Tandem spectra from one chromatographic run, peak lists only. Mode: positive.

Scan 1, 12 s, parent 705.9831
strong (>30%): 644.0118
medium (5-30%): 602.0207 622.0276 645.0198 705.9847
weak (<5%): 643.9195

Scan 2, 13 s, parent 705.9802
strong (>30%): 644.0108 705.9812
medium (5-30%): 582.0221 602.0225 645.0186

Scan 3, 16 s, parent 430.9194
strong (>30%): 90.9775 158.9659 226.9539
medium (5-30%): 169.9875 214.0083 229.9828 365.1109
weak (<5%): 164.0326 191.0791 199.9926 219.0855 267.0480 281.9961 297.9716

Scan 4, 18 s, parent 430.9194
strong (>30%): 90.9778 158.9659 226.9546 365.1104
medium (5-30%): 160.0354 162.0515 191.0795 214.0090 219.0854 229.9823 267.0488
weak (<5%): 169.9868 361.1851 366.1136

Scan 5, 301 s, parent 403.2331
strong (>30%): 331.2086 403.2307
medium (5-30%): 332.2117
weak (<5%): 135.0797 145.1004 157.1014 159.1161 163.1116 173.0925 197.1304 273.1498 273.1706 367.2250 385.2385

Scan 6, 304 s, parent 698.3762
strong (>30%): 157.0603 227.1380 439.1496 527.2375
medium (5-30%): 158.0635 194.0443 342.1499 369.0707 377.1884 377.6905 440.1516 457.1600 509.2282 528.2403

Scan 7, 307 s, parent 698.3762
strong (>30%): 157.0602 227.1383 439.1498 457.1597 527.2384
medium (5-30%): 158.0629 194.0447 319.1171 369.0705 377.1887 377.6913 440.1525 509.2287 528.2419

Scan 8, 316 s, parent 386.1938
strong (>30%): 98.9862 116.9967 139.1107 146.0649 155.0702 159.0185 167.0752 177.0281 190.0784 227.1224 232.1206 250.1310 274.1430 292.1534

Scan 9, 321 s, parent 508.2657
strong (>30%): 250.1041 267.1306
medium (5-30%): 190.0780 223.1409 268.1324 273.1281 274.1406
weak (<5%): 163.1083 167.0748 227.1228 251.1080 282.1325 292.1540 386.1924

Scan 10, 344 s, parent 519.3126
strong (>30%): 447.2914 519.3131
medium (5-30%): 448.2964 517.3489
weak (<5%): 123.1161 145.1017 145.1322 147.1129 148.0036 259.1797 449.2939 483.3927 499.3152 516.3288

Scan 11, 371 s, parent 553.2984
strong (>30%): 202.0829
medium (5-30%): 148.0721 203.0864 325.1519 327.1666 328.1708
weak (<5%): 146.0567 149.0757 180.1005 184.0706 283.1774 326.1558 550.3691 551.3120

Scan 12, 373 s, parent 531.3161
strong (>30%): 180.1007
medium (5-30%): 181.1044 404.2156 405.2200
weak (<5%): 126.0896 138.0891 140.0667 303.1691 305.1848 334.1380 406.2227 513.3552 529.3201 529.3494

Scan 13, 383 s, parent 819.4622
strong (>30%): 466.2322 468.2472 469.2514 568.2876 569.2946 591.3167 593.3320 694.3781 695.3846 817.4489 819.4623
medium (5-30%): 343.1641 467.2362 594.3360

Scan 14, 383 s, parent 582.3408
strong (>30%): 146.0594 174.0539 192.0643
medium (5-30%): 147.0628 162.0537 175.0573 193.0704 353.1979 355.2643 357.2736 359.2166 371.2052 579.3467 580.3571

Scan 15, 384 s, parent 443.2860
strong (>30%): 443.2863
medium (5-30%): 123.1155 135.1151 145.1024 157.0979 159.1153 161.1314 189.1638 199.1475 215.1771 221.1532 271.2218 303.2231 427.3190

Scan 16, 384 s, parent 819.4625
strong (>30%): 466.2338 468.2489 469.2505 568.2872 569.2939 591.3159 593.3333 694.3779 695.3826 817.4475 819.4625
medium (5-30%): 343.1645 594.3392 693.3716

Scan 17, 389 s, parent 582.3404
strong (>30%): 146.0589 174.0542 192.0642
medium (5-30%): 147.0629 162.0535 190.0480 193.0664 208.0610 355.2638
weak (<5%): 175.0571 357.2801 373.2743 467.1463 579.3566

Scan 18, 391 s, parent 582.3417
strong (>30%): 146.0594 174.0536 192.0643
medium (5-30%): 147.0593 162.0529 175.0575 190.0455 193.0691 208.0603 355.2611 357.2028 359.2152 579.3484 580.3588

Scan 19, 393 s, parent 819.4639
strong (>30%): 468.2482 569.2966 593.3326 694.3785 819.4644
medium (5-30%): 343.1621 344.1709 469.2522 568.2859 570.2944 591.3152 594.3353 695.3848 696.3846

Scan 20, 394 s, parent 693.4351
strong (>30%): 693.4383
medium (5-30%): 621.4161 691.4606
weak (<5%): 157.0609 357.2897 622.4203 690.4603 691.3970

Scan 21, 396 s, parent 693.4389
strong (>30%): 693.4377
medium (5-30%): 621.4158
weak (<5%): 263.2046 300.2877 335.2123 357.2756 358.2760 415.2809 449.2567 622.4135 691.4257

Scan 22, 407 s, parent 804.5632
strong (>30%): 415.2804
medium (5-30%): 357.2769 413.2649 414.2682 416.2837 433.2899
weak (<5%): 358.2805 417.2872 434.2935 608.4171 608.9216 609.4224

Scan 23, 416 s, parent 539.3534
strong (>30%): 539.3533
medium (5-30%): 151.1110 184.0697 293.2115 479.3130 499.2997 537.3381
weak (<5%): 149.0953 157.0618 244.9497

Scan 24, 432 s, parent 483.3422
strong (>30%): 483.3425
medium (5-30%): 360.2276 481.3244
weak (<5%): 136.1119 184.0722 198.9762 481.2851

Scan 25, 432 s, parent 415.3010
strong (>30%): 415.2991
medium (5-30%): 115.0346
weak (<5%): 91.0550 119.0828 135.1200 147.1172 159.1142 311.1857 323.2522 329.1999

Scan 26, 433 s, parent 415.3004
strong (>30%): 415.3012
medium (5-30%): 107.0839 115.0368 337.2044 355.2100
weak (<5%): 323.2551

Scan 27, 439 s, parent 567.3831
strong (>30%): 343.2208 567.3842
medium (5-30%): 339.1892
weak (<5%): 131.0714 174.0544 236.0729 281.2498 338.2005 340.1914 341.1997 344.2292 355.2180 564.3462 565.3683

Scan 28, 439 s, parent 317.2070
strong (>30%): 237.0636 238.0717 315.1117
medium (5-30%): 105.0341 209.0679 223.0605 297.1016 298.1017 317.2066
weak (<5%): 92.0471 109.1000 146.9988 224.0644 314.1043

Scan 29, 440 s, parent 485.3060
strong (>30%): 485.3076
medium (5-30%): 483.3425
weak (<5%): 151.1086 355.2112 421.2123

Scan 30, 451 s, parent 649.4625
strong (>30%): 649.4625
medium (5-30%): 335.2202 337.2353 647.4426
weak (<5%): 95.0876 99.0819 338.2351 339.0476 351.2468 353.1839 353.2257 611.4350 646.4340

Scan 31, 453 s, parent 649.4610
strong (>30%): 649.4643
medium (5-30%): 335.2233 646.4337 647.4465
weak (<5%): 355.2223

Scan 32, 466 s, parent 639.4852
strong (>30%): 339.2186 357.2294 375.2386
medium (5-30%): 321.2033 340.2214 341.2044 358.2299 376.2452 636.4066 639.4867
weak (<5%): 346.2664 359.2363 373.2279 635.8986

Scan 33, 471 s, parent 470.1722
strong (>30%): 155.0100 244.0397
medium (5-30%): 98.9830 229.0195 230.0215 245.0416 246.0405 357.2313
weak (<5%): 133.0836 149.1328 467.3189

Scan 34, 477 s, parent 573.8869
strong (>30%): 131.0687 175.1304 540.3535 540.8609
medium (5-30%): 117.0910 140.0663 189.1094 344.2192 345.2338

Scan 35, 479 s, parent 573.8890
strong (>30%): 117.0882 131.0691 345.2400 540.3580 540.8652
medium (5-30%): 89.0586 103.0739 140.0680

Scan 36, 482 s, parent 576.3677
strong (>30%): 576.3629
medium (5-30%): 131.0708 140.0662 175.1291 540.3586

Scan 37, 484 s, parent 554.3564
strong (>30%): 554.3499
medium (5-30%): 108.0865 117.0897 131.0711 175.1284 518.3324 519.3391 525.3450 551.3849

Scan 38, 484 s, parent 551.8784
strong (>30%): 131.0718 549.3746 550.3749
medium (5-30%): 117.0903 518.3390 518.8434 525.8427

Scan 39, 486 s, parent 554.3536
strong (>30%): 554.3516
medium (5-30%): 525.3560
weak (<5%): 99.0797 103.0743 389.2155 551.3882 552.3803

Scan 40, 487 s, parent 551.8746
strong (>30%): 549.3737 550.3680
medium (5-30%): 89.0619 117.0895 131.0682 133.0868 175.1352 389.2046 447.2589 525.3449 525.8424 549.3162

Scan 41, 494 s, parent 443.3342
strong (>30%): 151.0739 443.3315
medium (5-30%): 95.0840 152.0767 161.1324 165.0933 189.1602 191.1077

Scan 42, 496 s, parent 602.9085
strong (>30%): 117.0893 131.0687 140.0674 175.1273 317.1736 323.1924 335.1913 569.3711 601.3986
medium (5-30%): 103.0750

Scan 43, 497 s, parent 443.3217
strong (>30%): 151.0735
medium (5-30%): 149.0950 149.1310 152.0768 165.0892 191.1050 192.1089
weak (<5%): 95.0841 135.1145 137.0960 199.1469 205.1230 237.1818

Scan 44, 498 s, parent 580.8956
strong (>30%): 140.0672 175.1284 301.2035 579.2932
medium (5-30%): 171.0993 335.1821 579.2505

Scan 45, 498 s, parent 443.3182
strong (>30%): 151.0744
medium (5-30%): 149.0935 191.1048 205.1188 215.1760
weak (<5%): 145.1015 161.1314

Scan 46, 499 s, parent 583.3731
strong (>30%): 583.3719
medium (5-30%): 140.0677
weak (<5%): 175.1278 313.1995 317.1743 389.2146 447.2540 505.2972 547.8638 554.3760 555.3787 581.3829

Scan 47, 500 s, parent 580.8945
strong (>30%): 99.0793 117.0906 140.0649 157.1222 175.1306 389.2133 447.2490 554.3723 579.2894

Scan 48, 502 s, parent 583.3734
strong (>30%): 583.3718
medium (5-30%): 117.0904 140.0676 447.2510 580.2533
weak (<5%): 581.2944

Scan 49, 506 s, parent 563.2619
strong (>30%): 563.2623
medium (5-30%): 561.3513
weak (<5%): 195.0002 505.2546 525.3581

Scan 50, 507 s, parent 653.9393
strong (>30%): 117.0905 131.0702 175.1312 353.2625 651.3979 651.4308
medium (5-30%): 87.0438 99.0798 620.4205

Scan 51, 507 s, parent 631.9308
strong (>30%): 89.0590 103.0380 117.0907 131.0636 133.0824 186.1230 313.1995 353.2287 491.2777 598.3984 629.4329
medium (5-30%): 108.0862 175.1305 353.2720

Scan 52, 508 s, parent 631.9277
strong (>30%): 108.0838 117.0900 133.0863 157.1207 161.0804 353.2298 549.3248 629.4372
medium (5-30%): 99.0787 140.0610 175.1363 335.2099 433.2373

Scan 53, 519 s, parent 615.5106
strong (>30%): 612.3908 613.4391 615.5112
medium (5-30%): 140.0657 334.1622 335.1620 335.2134 337.1665 353.1779 583.3850 612.8900
weak (<5%): 577.3969 583.8983 612.8403

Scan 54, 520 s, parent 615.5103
strong (>30%): 613.4430 615.5083
medium (5-30%): 334.1623 335.1596 337.1648 583.3847 612.3939 612.4485 612.8950 613.3868
weak (<5%): 131.0657 189.0021 339.1604 613.3026

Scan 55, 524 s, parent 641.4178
strong (>30%): 641.4155
medium (5-30%): 447.2519
weak (<5%): 99.0805 117.0537 117.0901 131.0670 157.1244 175.1349 331.2045 389.2487 505.2928 563.3372 612.4117 621.3796

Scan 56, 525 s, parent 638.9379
strong (>30%): 99.0800 117.0515 117.0893 175.1297 233.1708 331.2057 389.2157 389.2457 447.2597 447.2832 505.2962 612.4183 621.3733 635.4809

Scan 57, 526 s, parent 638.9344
strong (>30%): 117.0519 117.0925 118.0919 175.1322 389.2428 447.2517 505.2987 612.4123 621.3686 635.4764 637.4299

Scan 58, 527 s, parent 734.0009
strong (>30%): 99.0815 115.0771 117.0912 131.0697 157.1218 175.1304 233.1701 637.3710 730.4879

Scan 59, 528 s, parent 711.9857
strong (>30%): 99.0811 108.0835 117.0913 175.1325 205.1050 233.1735 419.2191

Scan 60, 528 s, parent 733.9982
strong (>30%): 115.0758 117.0898 175.1308 389.2143
medium (5-30%): 389.2556 505.3272

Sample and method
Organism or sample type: Rattus norvegicus
Instrument: impact
Sample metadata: material: cecal content; method: C18 reversed-phase UHPLC, positive mode, Bruker maXis Impact
